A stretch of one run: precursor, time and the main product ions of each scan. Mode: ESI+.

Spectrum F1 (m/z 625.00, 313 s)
226.1593; 1000 / 604.4030; 857 / 604.9044; 591 / 238.1591; 580 / 450.2426; 413 / 84.9599; 327 / 563.3764; 238 / 331.2094; 218 / 114.0914; 209 / 605.4058; 201 / 379.2101; 200 / 201.0466; 190 / 210.1284; 178 / 227.1630; 174 / 279.0929; 172 / 307.1520; 172 / 457.2333; 159 / 481.2770; 158

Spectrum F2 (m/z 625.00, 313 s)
226.1590; 1000 / 604.4035; 948 / 604.9048; 614 / 450.2436; 593 / 238.1588; 503 / 84.9598; 315 / 331.2093; 284 / 563.3777; 243 / 605.4077; 240 / 450.7451; 238 / 379.2085; 210 / 201.0465; 207 / 114.0922; 204 / 279.0942; 197 / 227.1643; 182 / 307.1520; 177 / 230.1913; 155 / 481.2776; 153

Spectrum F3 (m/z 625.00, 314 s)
604.4025; 1000 / 226.1587; 976 / 450.2421; 849 / 604.9037; 705 / 238.1584; 453 / 84.9595; 342 / 331.2078; 310 / 450.7430; 306 / 279.0932; 279 / 605.4053; 268 / 563.3776; 263 / 379.2074; 232 / 201.0460; 228 / 457.2329; 201 / 114.0909; 193 / 307.1513; 181 / 227.1623; 160 / 481.2759; 155

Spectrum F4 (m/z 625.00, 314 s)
604.4035; 1000 / 450.2430; 960 / 226.1591; 740 / 604.9041; 639 / 238.1592; 365 / 450.7432; 350 / 84.9598; 330 / 331.2097; 276 / 605.4061; 244 / 563.3779; 212 / 114.0922; 203 / 279.0930; 202 / 201.0468; 195 / 379.2082; 184 / 457.2341; 182 / 307.1524; 180 / 133.0864; 134 / 224.1425; 125

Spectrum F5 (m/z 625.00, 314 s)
450.2426; 1000 / 604.4026; 791 / 604.9050; 530 / 226.1587; 502 / 450.7436; 386 / 84.9599; 258 / 238.1586; 223 / 331.2092; 217 / 605.4052; 188 / 563.3773; 179 / 307.1521; 162 / 279.0937; 151 / 379.2093; 150 / 201.0467; 149 / 114.0919; 147 / 457.2318; 146 / 133.0862; 132 / 451.2445; 118

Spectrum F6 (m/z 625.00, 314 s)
450.2432; 1000 / 604.4032; 600 / 450.7453; 437 / 604.9048; 396 / 226.1591; 317 / 84.9601; 190 / 331.2084; 168 / 238.1594; 165 / 605.4058; 143 / 307.1518; 140 / 563.3773; 138 / 133.0862; 120 / 457.2324; 118 / 451.2457; 115 / 379.2085; 112 / 279.0932; 107 / 201.0461; 107 / 114.0916; 106

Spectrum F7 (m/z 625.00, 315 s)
450.2428; 1000 / 604.4026; 490 / 450.7440; 402 / 604.9050; 333 / 226.1589; 254 / 331.2090; 165 / 84.9598; 161 / 133.0866; 141 / 563.3775; 127 / 307.1521; 122 / 451.2458; 121 / 238.1591; 120 / 605.4034; 117 / 457.2332; 94 / 379.2095; 90 / 279.0936; 87 / 201.0470; 85 / 114.0917; 79

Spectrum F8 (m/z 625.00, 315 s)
450.2424; 1000 / 604.4027; 533 / 450.7434; 422 / 604.9037; 346 / 226.1587; 237 / 331.2084; 225 / 84.9598; 190 / 238.1588; 147 / 605.4067; 138 / 133.0862; 135 / 563.3754; 130 / 201.0468; 126 / 451.2462; 124 / 279.0934; 123 / 307.1510; 120 / 457.2319; 102 / 114.0918; 101 / 619.3896; 98

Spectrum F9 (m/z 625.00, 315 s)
450.2432; 1000 / 604.4033; 681 / 604.9040; 433 / 450.7442; 384 / 331.2090; 360 / 226.1593; 327 / 84.9601; 223 / 238.1592; 181 / 133.0865; 175 / 605.4066; 156 / 114.0921; 144 / 279.0942; 141 / 201.0468; 135 / 563.3776; 131 / 457.2336; 127 / 619.3904; 125 / 307.1529; 122 / 379.2089; 120

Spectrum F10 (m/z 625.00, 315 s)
604.4036; 1000 / 450.2421; 994 / 331.2089; 811 / 604.9045; 730 / 226.1589; 505 / 450.7445; 417 / 84.9601; 372 / 238.1579; 303 / 605.4048; 245 / 279.0927; 241 / 201.0467; 228 / 133.0858; 220 / 224.1433; 216 / 457.2317; 208 / 114.0919; 198 / 210.1271; 198 / 619.3903; 192 / 449.2732; 192

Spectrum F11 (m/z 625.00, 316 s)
604.4030; 1000 / 331.2087; 982 / 604.9040; 699 / 450.2431; 632 / 226.1591; 538 / 84.9597; 359 / 238.1595; 359 / 224.1434; 270 / 201.0465; 254 / 279.0933; 252 / 450.7443; 224 / 605.4052; 222 / 114.0918; 196 / 457.2338; 194 / 449.2722; 191 / 210.1280; 180 / 394.2563; 172 / 379.2084; 168

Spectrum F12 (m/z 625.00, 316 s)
331.2087; 1000 / 604.4026; 861 / 604.9048; 597 / 226.1591; 510 / 238.1584; 381 / 84.9595; 364 / 224.1436; 287 / 450.2429; 281 / 605.4080; 224 / 201.0466; 218 / 279.0935; 202 / 427.2679; 197 / 114.0918; 182 / 449.2698; 175 / 230.1906; 148 / 457.2317; 148 / 379.2088; 146 / 210.1270; 144

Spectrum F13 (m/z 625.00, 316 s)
331.2091; 1000 / 604.4020; 739 / 604.9041; 500 / 226.1592; 470 / 238.1592; 369 / 84.9597; 345 / 224.1435; 261 / 279.0937; 235 / 427.2665; 218 / 201.0464; 206 / 605.4068; 192 / 114.0920; 168 / 449.2723; 151 / 308.2220; 151 / 210.1265; 138 / 332.2122; 138 / 230.1908; 136 / 379.2096; 135

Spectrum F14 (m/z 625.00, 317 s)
331.2090; 1000 / 604.4028; 604 / 226.1589; 444 / 604.9040; 397 / 238.1587; 355 / 84.9601; 332 / 224.1432; 248 / 279.0933; 220 / 308.2222; 212 / 201.0472; 199 / 427.2663; 194 / 114.0919; 165 / 449.2715; 158 / 332.2124; 135 / 481.2769; 119 / 605.4046; 113 / 222.1273; 112 / 242.1913; 109

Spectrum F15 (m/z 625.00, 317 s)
331.2087; 1000 / 604.4020; 456 / 226.1589; 385 / 238.1590; 338 / 604.9031; 323 / 84.9596; 300 / 224.1429; 207 / 279.0930; 207 / 308.2218; 200 / 201.0458; 195 / 449.2715; 156 / 114.0915; 143 / 332.2128; 142 / 427.2655; 139 / 222.1293; 136 / 242.1898; 120 / 230.1908; 118 / 481.2758; 115

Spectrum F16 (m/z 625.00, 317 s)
331.2085; 1000 / 238.1591; 390 / 226.1587; 347 / 604.4016; 339 / 84.9595; 260 / 604.9023; 235 / 279.0930; 170 / 201.0468; 168 / 224.1429; 166 / 449.2719; 159 / 308.2220; 157 / 114.0913; 138 / 332.2121; 135 / 230.1911; 127 / 222.1283; 111 / 481.2784; 110 / 242.1906; 101 / 605.4050; 100

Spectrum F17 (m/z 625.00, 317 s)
331.2086; 1000 / 238.1587; 476 / 226.1589; 333 / 84.9596; 243 / 604.4016; 233 / 279.0937; 183 / 201.0468; 174 / 604.9050; 148 / 332.2121; 133 / 114.0916; 119 / 449.2722; 119 / 242.1909; 100 / 224.1431; 99 / 230.1913; 98 / 308.2199; 93 / 210.1279; 91 / 222.1261; 88 / 239.1623; 85

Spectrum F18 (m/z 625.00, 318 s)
331.2085; 1000 / 238.1586; 485 / 226.1583; 314 / 84.9594; 233 / 604.4025; 156 / 279.0931; 135 / 201.0461; 129 / 332.2121; 120 / 114.0915; 117 / 604.9040; 109 / 210.1288; 103 / 449.2719; 99 / 224.1438; 93 / 230.1911; 91 / 242.1917; 90 / 239.1621; 83 / 214.1593; 77 / 211.1352; 73

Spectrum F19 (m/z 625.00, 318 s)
331.2088; 1000 / 238.1592; 549 / 226.1592; 322 / 84.9601; 228 / 279.0932; 133 / 332.2123; 132 / 201.0466; 129 / 114.0915; 120 / 210.1279; 114 / 604.4019; 106 / 239.1633; 102 / 449.2726; 95 / 230.1910; 92 / 604.9053; 77 / 619.3922; 75 / 211.1353; 75 / 242.1910; 69 / 196.1120; 69

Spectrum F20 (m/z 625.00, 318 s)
331.2086; 1000 / 238.1590; 586 / 226.1591; 340 / 84.9599; 211 / 332.2121; 140 / 279.0938; 131 / 201.0458; 116 / 210.1282; 112 / 114.0910; 107 / 449.2716; 103 / 230.1909; 98 / 604.4014; 86 / 211.1348; 84 / 239.1602; 80 / 227.1652; 72 / 563.3760; 69 / 196.1123; 69 / 619.3915; 69

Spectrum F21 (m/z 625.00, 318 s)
331.2086; 1000 / 238.1590; 568 / 226.1589; 348 / 84.9599; 210 / 201.0463; 147 / 279.0933; 144 / 332.2126; 135 / 210.1284; 115 / 563.3778; 114 / 230.1910; 112 / 367.2070; 103 / 114.0913; 102 / 239.1623; 93 / 418.3038; 92 / 449.2712; 92 / 619.3922; 84 / 211.1357; 73 / 242.1905; 69

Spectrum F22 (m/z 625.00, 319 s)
331.2091; 1000 / 238.1592; 559 / 226.1594; 343 / 84.9602; 215 / 279.0940; 165 / 563.3776; 162 / 472.2559; 159 / 367.2088; 145 / 201.0461; 141 / 332.2132; 137 / 230.1908; 129 / 114.0917; 127 / 418.3033; 106 / 210.1291; 103 / 239.1617; 95 / 449.2712; 88 / 325.1260; 83 / 196.1126; 77

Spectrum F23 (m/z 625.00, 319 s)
331.2086; 1000 / 238.1589; 548 / 226.1590; 389 / 472.2564; 314 / 84.9602; 257 / 563.3773; 181 / 367.2086; 180 / 230.1894; 158 / 332.2128; 151 / 279.0936; 138 / 418.3040; 136 / 114.0914; 133 / 472.7576; 127 / 201.0467; 121 / 325.1262; 118 / 449.2725; 113 / 479.2441; 111 / 329.1925; 104

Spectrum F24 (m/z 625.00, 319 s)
331.2090; 1000 / 238.1592; 532 / 226.1590; 455 / 472.2549; 452 / 84.9599; 232 / 472.7582; 219 / 367.2089; 203 / 563.3763; 181 / 230.1909; 166 / 279.0937; 151 / 332.2126; 146 / 114.0912; 133 / 201.0469; 132 / 325.1264; 124 / 479.2438; 115 / 418.3034; 115 / 329.1928; 111 / 196.1122; 107

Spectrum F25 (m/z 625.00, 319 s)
331.2089; 1000 / 472.2550; 621 / 226.1588; 569 / 238.1587; 455 / 472.7567; 245 / 84.9599; 228 / 563.3769; 193 / 230.1904; 176 / 367.2083; 159 / 201.0465; 151 / 114.0915; 150 / 332.2130; 142 / 279.0925; 135 / 329.1944; 128 / 479.2453; 116 / 196.1114; 109 / 449.2711; 108 / 325.1264; 107

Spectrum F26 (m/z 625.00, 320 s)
331.2088; 1000 / 472.2554; 826 / 226.1590; 688 / 238.1591; 389 / 472.7578; 368 / 84.9598; 219 / 563.3770; 178 / 230.1898; 161 / 114.0912; 159 / 279.0931; 149 / 479.2448; 142 / 201.0469; 138 / 332.2129; 131 / 196.1119; 116 / 227.1637; 112 / 367.2082; 109 / 329.1923; 107 / 449.2725; 107

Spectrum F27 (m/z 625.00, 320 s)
472.2560; 1000 / 331.2090; 887 / 226.1591; 682 / 472.7579; 430 / 238.1593; 342 / 84.9600; 206 / 563.3779; 170 / 230.1909; 149 / 201.0469; 148 / 279.0945; 144 / 332.2129; 141 / 479.2465; 140 / 114.0912; 131 / 473.2599; 121 / 196.1123; 108 / 481.2781; 101 / 133.0863; 100 / 227.1624; 100

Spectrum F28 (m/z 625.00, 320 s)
472.2556; 1000 / 331.2088; 608 / 226.1588; 512 / 472.7574; 459 / 238.1593; 244 / 84.9596; 167 / 473.2594; 126 / 563.3770; 117 / 479.2450; 109 / 133.0866; 108 / 114.0914; 107 / 279.0939; 101 / 201.0462; 97 / 227.1635; 92 / 329.1934; 90 / 332.2126; 81 / 210.1275; 75 / 196.1119; 75

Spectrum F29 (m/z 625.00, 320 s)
472.2558; 1000 / 331.2092; 436 / 472.7576; 415 / 226.1588; 387 / 238.1594; 214 / 84.9599; 139 / 473.2601; 121 / 201.0470; 109 / 114.0925; 106 / 279.0929; 103 / 479.2463; 100 / 133.0864; 99 / 481.2792; 87 / 563.3779; 86 / 210.1269; 76 / 227.1644; 73 / 329.1930; 67 / 230.1909; 66

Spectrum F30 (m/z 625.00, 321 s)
472.2558; 1000 / 472.7575; 428 / 331.2085; 401 / 226.1589; 381 / 238.1590; 280 / 84.9596; 172 / 473.2600; 130 / 479.2471; 125 / 201.0468; 101 / 481.2806; 99 / 279.0938; 96 / 133.0862; 95 / 397.1458; 94 / 230.1912; 93 / 329.1942; 88 / 114.0913; 83 / 242.1903; 83 / 210.1279; 81

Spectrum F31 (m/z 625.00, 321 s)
472.2558; 1000 / 331.2088; 441 / 472.7573; 410 / 226.1586; 386 / 238.1591; 379 / 84.9599; 238 / 479.2473; 182 / 279.0935; 172 / 397.1454; 159 / 201.0464; 139 / 473.2603; 134 / 114.0912; 131 / 133.0868; 122 / 481.2813; 122 / 329.1933; 121 / 242.1905; 114 / 230.1902; 113 / 240.1745; 113

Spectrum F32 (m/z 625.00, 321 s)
472.2560; 1000 / 238.1589; 679 / 331.2083; 619 / 226.1587; 513 / 472.7568; 430 / 84.9595; 391 / 397.1473; 313 / 479.2456; 273 / 201.0468; 269 / 279.0939; 261 / 240.1746; 226 / 114.0917; 214 / 230.1901; 200 / 321.1669; 191 / 329.1930; 181 / 481.2794; 172 / 133.0869; 168 / 493.2639; 159

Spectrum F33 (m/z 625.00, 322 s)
238.1595; 1000 / 472.2561; 746 / 226.1589; 719 / 331.2086; 675 / 84.9598; 507 / 397.1466; 415 / 240.1745; 382 / 201.0469; 325 / 230.1905; 321 / 279.0939; 299 / 479.2463; 285 / 472.7570; 279 / 210.1281; 228 / 114.0915; 219 / 242.1898; 208 / 321.1681; 199 / 481.2785; 188 / 563.3779; 182

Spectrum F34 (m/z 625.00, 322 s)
238.1590; 1000 / 226.1590; 652 / 331.2086; 473 / 84.9599; 455 / 240.1745; 420 / 397.1466; 324 / 230.1917; 292 / 201.0472; 291 / 279.0930; 274 / 472.2552; 245 / 321.1670; 225 / 114.0916; 214 / 210.1278; 213 / 242.1917; 192 / 563.3795; 177 / 479.2484; 166 / 239.1614; 143 / 329.1946; 142

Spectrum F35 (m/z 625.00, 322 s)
238.1591; 1000 / 226.1586; 846 / 240.1741; 423 / 84.9595; 402 / 331.2088; 357 / 230.1908; 282 / 321.1674; 266 / 397.1476; 265 / 114.0926; 253 / 279.0930; 245 / 201.0466; 245 / 210.1282; 242 / 563.3784; 195 / 239.1626; 175 / 242.1897; 163 / 196.1124; 159 / 576.4070; 152 / 133.0872; 148

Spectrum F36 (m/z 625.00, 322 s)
238.1591; 1000 / 226.1593; 954 / 240.1743; 418 / 84.9595; 343 / 230.1904; 282 / 321.1674; 249 / 279.0935; 244 / 201.0471; 238 / 210.1284; 229 / 114.0915; 209 / 331.2086; 199 / 563.3792; 174 / 196.1116; 174 / 242.1906; 164 / 397.1466; 147 / 576.4088; 146 / 239.1615; 145 / 227.1631; 127

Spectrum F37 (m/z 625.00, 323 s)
226.1589; 1000 / 238.1590; 830 / 84.9598; 371 / 240.1743; 326 / 230.1905; 302 / 321.1665; 244 / 201.0468; 226 / 210.1288; 225 / 279.0930; 219 / 227.1650; 215 / 196.1118; 184 / 114.0910; 155 / 242.1909; 147 / 239.1615; 145 / 563.3791; 130 / 576.4094; 124 / 331.2080; 120 / 354.1932; 101

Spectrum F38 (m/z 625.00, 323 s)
226.1590; 1000 / 238.1589; 688 / 84.9598; 369 / 230.1904; 323 / 240.1743; 275 / 321.1683; 262 / 279.0938; 213 / 201.0470; 198 / 210.1284; 192 / 227.1636; 180 / 114.0919; 178 / 576.4080; 163 / 242.1903; 136 / 196.1116; 132 / 239.1634; 129 / 145.0401; 114 / 331.2103; 107 / 481.2771; 91

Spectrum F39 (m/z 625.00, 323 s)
226.1589; 1000 / 238.1592; 550 / 84.9601; 372 / 230.1906; 312 / 279.0930; 262 / 201.0466; 244 / 321.1676; 233 / 240.1747; 221 / 210.1283; 173 / 114.0915; 172 / 227.1638; 165 / 576.4059; 153 / 242.1908; 149 / 145.0387; 135 / 385.1770; 118 / 196.1114; 111 / 331.2093; 97 / 222.1274; 94

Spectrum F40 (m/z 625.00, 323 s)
226.1590; 1000 / 238.1588; 516 / 84.9597; 443 / 230.1902; 384 / 279.0934; 360 / 201.0465; 312 / 321.1671; 280 / 385.1760; 268 / 240.1745; 212 / 145.0395; 209 / 114.0916; 206 / 210.1289; 191 / 242.1903; 189 / 576.4081; 184 / 196.1114; 147 / 227.1616; 143 / 222.1292; 137 / 397.1470; 123

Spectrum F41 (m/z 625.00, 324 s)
226.1590; 1000 / 385.1768; 498 / 84.9597; 483 / 238.1596; 473 / 230.1908; 464 / 279.0947; 400 / 201.0468; 355 / 145.0397; 306 / 321.1681; 295 / 114.0911; 258 / 242.1919; 239 / 576.4066; 225 / 240.1734; 224 / 227.1641; 170 / 275.1634; 167 / 301.1619; 160 / 397.1475; 159 / 210.1274; 157

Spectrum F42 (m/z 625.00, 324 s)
226.1593; 1000 / 385.1773; 758 / 84.9599; 699 / 238.1584; 558 / 230.1903; 539 / 201.0461; 453 / 145.0407; 451 / 279.0943; 445 / 321.1674; 355 / 114.0914; 314 / 242.1911; 283 / 275.1626; 259 / 494.2686; 258 / 537.2884; 254 / 240.1745; 250 / 397.1472; 238 / 576.4087; 230 / 117.0459; 207

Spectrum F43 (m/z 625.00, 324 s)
385.1768; 1000 / 226.1588; 982 / 84.9595; 785 / 494.2694; 718 / 230.1908; 706 / 238.1591; 685 / 279.0935; 528 / 201.0468; 493 / 145.0396; 479 / 114.0917; 439 / 275.1622; 352 / 537.2882; 348 / 240.1752; 321 / 242.1911; 313 / 397.1476; 313 / 321.1675; 303 / 494.7693; 288 / 501.2567; 267

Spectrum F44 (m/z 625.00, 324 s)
494.2699; 1000 / 385.1768; 781 / 84.9596; 660 / 226.1590; 599 / 230.1904; 588 / 238.1592; 538 / 494.7710; 421 / 201.0466; 414 / 279.0936; 385 / 114.0915; 365 / 151.1229; 327 / 242.1916; 323 / 501.2576; 319 / 145.0390; 288 / 321.1672; 282 / 537.2903; 263 / 275.1617; 248 / 240.1745; 244

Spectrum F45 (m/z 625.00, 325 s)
494.2690; 1000 / 84.9600; 468 / 238.1592; 448 / 226.1593; 443 / 494.7710; 442 / 385.1775; 418 / 230.1907; 403 / 201.0466; 350 / 279.0948; 336 / 501.2598; 249 / 114.0914; 232 / 133.0869; 209 / 275.1624; 200 / 537.2896; 197 / 242.1910; 190 / 321.1685; 190 / 493.2984; 188 / 262.1629; 184

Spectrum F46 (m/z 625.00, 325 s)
494.2695; 1000 / 494.7712; 460 / 238.1587; 368 / 230.1905; 347 / 84.9598; 328 / 226.1587; 327 / 279.0942; 209 / 501.2582; 199 / 385.1772; 189 / 201.0461; 188 / 262.1620; 187 / 114.0916; 177 / 133.0862; 149 / 240.1741; 149 / 495.2715; 139 / 242.1907; 138 / 518.8574; 136 / 493.2978; 133

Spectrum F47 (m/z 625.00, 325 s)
494.2687; 1000 / 494.7700; 422 / 238.1586; 346 / 226.1590; 276 / 230.1909; 271 / 84.9599; 213 / 262.1620; 183 / 501.2586; 143 / 133.0869; 137 / 279.0927; 135 / 201.0471; 132 / 495.2722; 125 / 242.1902; 121 / 114.0915; 115 / 228.1721; 103 / 240.1737; 99 / 518.8604; 95 / 321.1668; 86

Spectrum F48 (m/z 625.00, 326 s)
494.2694; 1000 / 494.7708; 482 / 238.1596; 334 / 230.1907; 237 / 226.1595; 228 / 84.9602; 173 / 262.1628; 148 / 133.0870; 133 / 495.2735; 131 / 279.0941; 116 / 114.0914; 105 / 201.0468; 105 / 501.2589; 101 / 240.1746; 92 / 242.1897; 91 / 228.1736; 91 / 502.2551; 78 / 518.8593; 77

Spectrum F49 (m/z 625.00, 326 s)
494.2689; 1000 / 494.7703; 427 / 238.1591; 301 / 226.1587; 209 / 230.1902; 187 / 495.2728; 137 / 84.9597; 132 / 501.2578; 110 / 133.0862; 96 / 279.0936; 94 / 201.0467; 93 / 262.1623; 91 / 240.1740; 85 / 242.1909; 84 / 502.2558; 77 / 114.0914; 74 / 228.1742; 65 / 518.8584; 64

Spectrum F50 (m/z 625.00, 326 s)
494.2693; 1000 / 494.7710; 439 / 238.1590; 354 / 230.1901; 214 / 226.1591; 190 / 84.9596; 148 / 495.2720; 128 / 242.1914; 99 / 133.0865; 99 / 279.0939; 98 / 240.1748; 96 / 501.2591; 96 / 502.2564; 92 / 201.0469; 89 / 228.1734; 84 / 114.0917; 84 / 262.1620; 74 / 518.8585; 73

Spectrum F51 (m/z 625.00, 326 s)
494.2710; 1000 / 84.9597; 491 / 494.7727; 485 / 238.1592; 455 / 230.1912; 287 / 226.1596; 260 / 240.1754; 210 / 89.0603; 138 / 223.1361; 133 / 501.2616; 133 / 133.0871; 125 / 279.0958; 124 / 228.1739; 119 / 222.1292; 117 / 242.1919; 117 / 495.2725; 112 / 201.0479; 103 / 114.0916; 103

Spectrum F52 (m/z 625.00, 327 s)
494.2687; 1000 / 238.1590; 736 / 230.1906; 494 / 240.1750; 469 / 494.7705; 432 / 223.1351; 356 / 226.1590; 343 / 222.1275; 327 / 84.9597; 315 / 242.1903; 232 / 501.2584; 208 / 228.1733; 195 / 279.0939; 194 / 201.0469; 184 / 114.0920; 158 / 518.8601; 150 / 604.8959; 140 / 239.1629; 133

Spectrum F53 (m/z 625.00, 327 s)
238.1597; 1000 / 240.1748; 819 / 494.2693; 720 / 230.1906; 560 / 222.1281; 505 / 223.1352; 499 / 226.1594; 469 / 84.9598; 402 / 494.7724; 331 / 242.1900; 316 / 228.1739; 270 / 501.2598; 243 / 279.0935; 233 / 201.0465; 232 / 114.0912; 197 / 518.8578; 185 / 604.8957; 167 / 239.1626; 166

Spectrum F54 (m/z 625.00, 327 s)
240.1746; 1000 / 238.1590; 924 / 230.1904; 542 / 222.1280; 502 / 223.1353; 459 / 226.1583; 405 / 494.2710; 370 / 84.9600; 360 / 242.1896; 272 / 279.0938; 272 / 201.0470; 267 / 228.1736; 257 / 114.0919; 198 / 604.8957; 197 / 241.1779; 168 / 239.1626; 165 / 210.1287; 165 / 518.8600; 161

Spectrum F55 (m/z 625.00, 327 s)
240.1747; 1000 / 238.1593; 903 / 230.1908; 472 / 226.1588; 410 / 84.9603; 374 / 222.1278; 372 / 223.1356; 330 / 242.1899; 284 / 228.1732; 254 / 201.0469; 230 / 279.0925; 218 / 114.0918; 199 / 604.8975; 198 / 518.8582; 181 / 239.1626; 171 / 292.2275; 170 / 241.1787; 167 / 210.1281; 159

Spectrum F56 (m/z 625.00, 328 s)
240.1750; 1000 / 238.1588; 879 / 226.1583; 441 / 230.1901; 438 / 84.9600; 380 / 242.1894; 326 / 222.1284; 305 / 201.0467; 268 / 279.0936; 262 / 223.1346; 250 / 228.1739; 222 / 292.2271; 219 / 604.8961; 197 / 114.0915; 195 / 518.8571; 185 / 210.1278; 182 / 241.1771; 168 / 252.1742; 159

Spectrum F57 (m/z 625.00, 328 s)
238.1591; 1000 / 240.1748; 812 / 226.1590; 498 / 230.1907; 413 / 84.9597; 387 / 242.1902; 300 / 228.1726; 232 / 210.1286; 230 / 201.0475; 229 / 279.0932; 220 / 114.0915; 192 / 604.8972; 181 / 518.8593; 172 / 252.1741; 172 / 376.2060; 171 / 239.1628; 171 / 493.2983; 159 / 375.2359; 156

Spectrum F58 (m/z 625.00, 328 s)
238.1591; 1000 / 240.1747; 723 / 226.1589; 581 / 230.1907; 444 / 84.9599; 412 / 242.1903; 327 / 279.0936; 278 / 201.0466; 253 / 376.2063; 241 / 228.1734; 236 / 210.1281; 217 / 114.0920; 207 / 239.1616; 181 / 518.8583; 179 / 252.1733; 179 / 375.2357; 162 / 604.8953; 150 / 196.1118; 149

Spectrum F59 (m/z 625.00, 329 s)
238.1589; 1000 / 240.1745; 746 / 226.1586; 630 / 230.1910; 553 / 84.9599; 443 / 242.1903; 358 / 279.0934; 332 / 201.0465; 332 / 376.2067; 296 / 210.1285; 294 / 228.1737; 268 / 232.1123; 234 / 252.1731; 212 / 518.8581; 209 / 375.2369; 202 / 114.0914; 188 / 196.1121; 179 / 493.2982; 161

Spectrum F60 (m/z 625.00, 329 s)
238.1588; 1000 / 226.1587; 771 / 240.1742; 651 / 230.1907; 646 / 84.9596; 547 / 242.1905; 448 / 232.1124; 370 / 376.2058; 369 / 279.0933; 359 / 201.0465; 348 / 228.1734; 279 / 114.0916; 268 / 210.1287; 246 / 252.1743; 231 / 375.2346; 205 / 493.2984; 189 / 518.8570; 183 / 239.1623; 181

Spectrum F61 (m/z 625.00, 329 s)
238.1586; 1000 / 226.1590; 996 / 230.1904; 861 / 84.9599; 739 / 240.1746; 705 / 242.1908; 584 / 232.1125; 511 / 279.0937; 475 / 201.0471; 457 / 376.2066; 430 / 516.2812; 356 / 228.1732; 350 / 114.0915; 315 / 210.1284; 302 / 375.2369; 263 / 252.1738; 250 / 518.8592; 248 / 493.2976; 245

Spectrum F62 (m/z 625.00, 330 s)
230.1907; 1000 / 226.1596; 996 / 238.1595; 959 / 84.9599; 829 / 516.2825; 828 / 242.1897; 620 / 240.1741; 614 / 201.0465; 544 / 279.0938; 536 / 232.1129; 469 / 376.2070; 457 / 114.0915; 366 / 516.7831; 341 / 537.2910; 339 / 228.1727; 334 / 523.2719; 332 / 252.1745; 308 / 210.1282; 282

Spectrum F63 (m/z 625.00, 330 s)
516.2827; 1000 / 230.1904; 734 / 226.1593; 629 / 238.1595; 560 / 242.1907; 518 / 84.9601; 500 / 240.1746; 382 / 516.7839; 380 / 201.0473; 349 / 279.0932; 347 / 114.0916; 252 / 228.1732; 243 / 232.1132; 219 / 523.2709; 203 / 252.1756; 197 / 518.8592; 186 / 375.2358; 184 / 537.2915; 174

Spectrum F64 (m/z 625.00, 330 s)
516.2819; 1000 / 230.1911; 568 / 516.7842; 485 / 226.1584; 451 / 238.1587; 395 / 84.9598; 386 / 242.1905; 378 / 279.0939; 288 / 240.1748; 277 / 201.0465; 270 / 228.1727; 229 / 523.2719; 213 / 114.0914; 188 / 537.2896; 160 / 252.1749; 159 / 517.2851; 155 / 375.2357; 149 / 222.1275; 147

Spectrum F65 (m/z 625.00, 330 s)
516.2823; 1000 / 516.7835; 442 / 230.1907; 381 / 226.1591; 327 / 238.1589; 273 / 84.9598; 252 / 242.1906; 252 / 240.1748; 214 / 201.0475; 181 / 279.0934; 168 / 523.2736; 150 / 228.1734; 148 / 517.2861; 139 / 114.0916; 119 / 252.1752; 118 / 537.2914; 116 / 575.4013; 99 / 222.1268; 97

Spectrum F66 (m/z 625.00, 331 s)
516.2823; 1000 / 516.7835; 451 / 226.1596; 243 / 230.1912; 237 / 238.1592; 204 / 84.9599; 193 / 242.1910; 191 / 240.1743; 174 / 517.2846; 130 / 201.0479; 125 / 279.0940; 119 / 523.2719; 113 / 133.0865; 104 / 114.0916; 100 / 524.2691; 89 / 228.1745; 88 / 575.3973; 78 / 252.1752; 69

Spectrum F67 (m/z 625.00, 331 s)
516.2819; 1000 / 516.7842; 487 / 230.1908; 189 / 226.1592; 175 / 238.1596; 156 / 242.1902; 151 / 84.9598; 150 / 240.1754; 149 / 517.2847; 146 / 279.0931; 109 / 523.2718; 99 / 133.0870; 91 / 201.0464; 91 / 575.3998; 88 / 524.2679; 85 / 228.1748; 84 / 114.0920; 82 / 222.1280; 75

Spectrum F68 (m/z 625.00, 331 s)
516.2818; 1000 / 516.7833; 447 / 230.1904; 167 / 238.1591; 164 / 226.1589; 154 / 517.2847; 149 / 240.1749; 149 / 84.9597; 141 / 242.1898; 136 / 523.2701; 108 / 279.0933; 97 / 201.0468; 94 / 133.0862; 91 / 575.4011; 83 / 524.2688; 77 / 291.2050; 76 / 228.1728; 74 / 114.0917; 73

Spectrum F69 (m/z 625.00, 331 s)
516.2815; 1000 / 516.7831; 498 / 230.1909; 205 / 238.1595; 181 / 226.1588; 177 / 84.9600; 174 / 240.1752; 174 / 242.1903; 171 / 279.0939; 141 / 517.2842; 141 / 523.2718; 137 / 291.2039; 126 / 201.0468; 124 / 133.0870; 112 / 575.3992; 97 / 114.0922; 95 / 252.1740; 95 / 524.2709; 88

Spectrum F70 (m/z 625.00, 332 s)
516.2820; 1000 / 516.7834; 453 / 230.1907; 287 / 84.9601; 273 / 242.1905; 230 / 240.1753; 226 / 291.2049; 222 / 238.1590; 216 / 226.1593; 214 / 523.2725; 198 / 279.0939; 163 / 575.3987; 149 / 201.0468; 144 / 252.1752; 143 / 517.2848; 141 / 114.0916; 129 / 376.2059; 123 / 133.0860; 117

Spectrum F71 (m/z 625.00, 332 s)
516.2830; 1000 / 230.1906; 522 / 84.9598; 458 / 516.7836; 443 / 291.2035; 420 / 242.1905; 413 / 240.1750; 406 / 238.1594; 336 / 279.0937; 321 / 201.0471; 321 / 226.1592; 316 / 523.2717; 302 / 575.4003; 299 / 252.1751; 287 / 114.0919; 251 / 133.0864; 201 / 376.2053; 198 / 575.9028; 192

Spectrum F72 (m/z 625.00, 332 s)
230.1904; 1000 / 516.2831; 950 / 84.9600; 795 / 242.1904; 737 / 291.2042; 733 / 240.1749; 634 / 238.1593; 589 / 201.0473; 575 / 279.0938; 571 / 226.1591; 552 / 575.3994; 523 / 252.1744; 502 / 516.7855; 443 / 300.1968; 433 / 114.0919; 430 / 523.2719; 394 / 376.2046; 351 / 575.9009; 331

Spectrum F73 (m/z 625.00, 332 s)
230.1912; 1000 / 84.9600; 776 / 242.1903; 725 / 575.4000; 577 / 279.0938; 558 / 240.1744; 545 / 238.1590; 522 / 291.2041; 486 / 252.1751; 486 / 226.1591; 485 / 300.1961; 463 / 201.0472; 454 / 516.2819; 408 / 114.0920; 368 / 575.9024; 355 / 523.2734; 284 / 228.1748; 257 / 581.3150; 255

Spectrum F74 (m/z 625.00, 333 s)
230.1909; 1000 / 242.1907; 801 / 84.9598; 786 / 240.1749; 550 / 300.1960; 544 / 238.1593; 530 / 201.0478; 525 / 226.1600; 506 / 575.4003; 506 / 252.1742; 501 / 279.0934; 451 / 291.2045; 427 / 114.0916; 382 / 228.1735; 380 / 575.9016; 362 / 475.2518; 289 / 375.1786; 272 / 581.3132; 263

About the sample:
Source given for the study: cover crops
Method: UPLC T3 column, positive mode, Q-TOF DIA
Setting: hydroponic
Material: root exudate
Dataset: CoverCrop RootExudates LCMS/MS DIA
Repository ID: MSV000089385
